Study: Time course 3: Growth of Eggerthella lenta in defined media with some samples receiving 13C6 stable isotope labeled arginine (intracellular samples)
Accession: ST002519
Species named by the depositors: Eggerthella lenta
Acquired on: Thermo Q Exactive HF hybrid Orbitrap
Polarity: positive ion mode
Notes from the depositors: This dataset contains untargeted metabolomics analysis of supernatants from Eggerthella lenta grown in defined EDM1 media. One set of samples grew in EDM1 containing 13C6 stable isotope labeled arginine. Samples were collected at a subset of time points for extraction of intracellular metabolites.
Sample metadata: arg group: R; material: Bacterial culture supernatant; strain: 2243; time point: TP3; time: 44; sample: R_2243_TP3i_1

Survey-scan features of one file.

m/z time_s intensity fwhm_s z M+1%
214.0316 510 3.2e5 9 - -
188.0350 510 1.2e5 4 - -
191.0407 511 3.3e5 5 - -
147.0820 511 3.0e5 4 - -
219.1220 511 2.4e5 3 - -
242.0228 511 1.9e5 4 - -
347.0651 511 1.8e5 4 - -
268.9833 511 1.0e5 5 - -
147.0433 511 7.2e4 6 - -
157.1086 511 5.9e4 3 - -
161.0923 511 5.7e4 8 - -
127.0980 511 5.3e4 5 - -
315.1279 512 3.6e5 3 - -
151.0480 512 2.2e5 7 - -
337.1097 512 1.1e5 3 - -
130.0548 512 9.2e4 6 - -
214.9778 512 8.0e4 21 - -
132.0543 512 7.8e4 6 - -
147.0881 512 6.4e4 3 - -
293.1460 512 6.0e4 4 - -
515.1158 512 4.7e4 3 - -
371.0475 512 4.4e4 3 - -
60.0446 512 3.1e5 4 - -
147.0834 512 2.1e5 6 - -
130.0559 512 9.8e4 5 - -
147.0856 512 7.9e4 6 - -
85.0479 512 7.8e4 7 - -
147.1091 512 7.2e4 6 - -
198.1237 512 5.7e4 31 - -
118.0884 512 4.5e4 20 - -
215.1051 513 1.1e5 8 - -
231.1301 513 7.2e4 3 - -
198.1960 513 5.8e4 4 - -
185.0327 514 3.2e5 6 - -
251.1755 514 2.5e5 5 - -
280.0924 514 1.4e5 3 - -
152.0319 514 1.4e5 6 - -
203.1396 514 5.6e4 3 - -
263.1240 515 2.7e5 5 - -
148.0740 515 1.8e5 7 - -
